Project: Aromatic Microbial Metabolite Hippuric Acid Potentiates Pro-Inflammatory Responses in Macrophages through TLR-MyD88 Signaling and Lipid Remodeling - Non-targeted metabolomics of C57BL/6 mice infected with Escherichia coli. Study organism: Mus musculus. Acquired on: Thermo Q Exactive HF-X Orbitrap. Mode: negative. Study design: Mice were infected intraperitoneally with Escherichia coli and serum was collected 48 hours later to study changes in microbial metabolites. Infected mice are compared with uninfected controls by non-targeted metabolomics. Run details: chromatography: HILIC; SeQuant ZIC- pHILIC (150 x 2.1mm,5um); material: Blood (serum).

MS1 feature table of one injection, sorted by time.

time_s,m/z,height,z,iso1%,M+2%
124,380.1860,1.0e5,-,-,-
125,154.9473,2.9e5,-,-,-
125,232.9247,2.9e5,-,-,-
125,355.0981,2.7e5,-,-,-
125,208.9346,2.1e5,-,-,-
125,235.9535,2.0e5,-,-,-
125,470.0091,1.8e5,-,-,-
125,411.0899,1.1e5,-,-,-
127,129.0920,3.0e6,-,-,-
127,172.9578,1.9e6,-,-,-
127,173.9574,2.3e5,-,-,-
128,337.8982,9.8e4,-,-,-
129,250.0366,2.2e5,-,-,-
130,84.0090,2.3e6,-,-,-
130,377.1423,3.8e5,-,-,-
130,194.9397,9.5e4,-,-,-
130,414.8756,9.2e4,-,-,-
131,336.8984,4.7e5,-,-,-
131,206.0468,3.6e5,-,-,-
131,76.9879,1.4e5,-,-,-
131,91.9571,1.4e5,-,-,-
131,396.8652,1.2e5,-,-,-
131,310.9021,9.2e4,-,-,-
132,153.0384,1.2e5,-,-,-
133,74.9983,2.9e5,-,-,-
134,75.0073,2.4e6,-,-,-
134,392.0317,1.4e5,-,-,-
134,220.9362,1.3e5,-,-,-
136,79.9573,1.0e5,-,-,-
136,163.0764,9.7e4,-,-,-
137,87.0451,4.8e6,-,-,-
137,717.4108,1.3e5,-,-,-
138,73.0295,3.2e6,-,-,-
138,186.1580,1.2e5,-,-,-
138,109.0294,1.1e5,-,-,-
138,199.0765,9.3e4,-,-,-
139,341.2696,1.2e5,-,-,-
139,184.9612,1.1e5,-,-,-
139,223.1339,9.7e4,-,-,-
140,87.0451,4.6e6,-,-,-
140,129.0920,3.3e6,-,-,-
140,298.9135,2.1e5,-,-,-
140,285.2711,1.1e5,-,-,-
140,96.9847,1.0e5,-,-,-
141,95.9761,9.4e4,-,-,-
142,138.9705,9.9e4,-,-,-
142,105.0376,9.5e4,-,-,-
143,112.9855,3.5e6,-,-,-
143,75.0208,4.5e5,-,-,-
145,87.0451,4.9e6,-,-,-
145,75.0035,1.3e6,-,-,-
145,196.0250,3.8e5,-,-,-
145,74.9989,3.0e5,-,-,-
145,213.1497,1.5e5,-,-,-
146,73.0295,3.2e6,-,-,-
146,337.8981,1.1e5,-,-,-
148,135.9709,5.8e5,-,-,-
148,153.0921,1.4e5,-,-,-
148,267.2329,1.1e5,-,-,-
149,75.0141,1.3e6,-,-,-
149,85.9996,4.6e5,-,-,-
149,74.9989,3.3e5,-,-,-
150,129.0920,3.7e6,-,-,-
150,171.1390,3.3e6,-,-,-
150,75.0030,8.6e5,-,-,-
150,75.0205,4.0e5,-,-,-
150,257.9248,1.8e5,-,-,-
150,75.0436,1.7e5,-,-,-
152,74.9745,2.9e5,-,-,-
152,129.0192,2.6e5,-,-,-
152,269.2123,1.6e5,-,-,-
152,242.1763,1.1e5,-,-,-
152,109.0294,9.5e4,-,-,-
154,108.9961,3.4e5,-,-,-
154,133.0658,1.2e5,-,-,-
155,73.0295,3.4e6,-,-,-
155,74.9911,2.2e5,-,-,-
155,257.2399,1.5e5,-,-,-
156,129.0920,3.7e6,-,-,-
156,171.1390,3.3e6,-,-,-
156,203.1111,1.3e5,-,-,-
156,449.3040,1.3e5,-,-,-
156,392.0319,1.2e5,-,-,-
156,293.1798,1.2e5,-,-,-
156,217.1081,9.8e4,-,-,-
157,87.0451,5.2e6,-,-,-
157,179.0115,2.6e5,-,-,-
157,105.0192,2.4e5,-,-,-
157,145.1233,1.7e5,-,-,-
157,253.2174,1.6e5,-,-,-
157,135.0121,1.3e5,-,-,-
157,227.1290,1.3e5,-,-,-
157,234.1581,1.2e5,-,-,-
157,166.0145,1.0e5,-,-,-
157,197.0819,1.0e5,-,-,-
157,283.2691,9.5e4,-,-,-
157,386.1822,9.4e4,-,-,-
158,163.1128,1.4e6,-,-,-
158,221.0820,2.6e5,-,-,-
158,272.8833,2.6e5,-,-,-
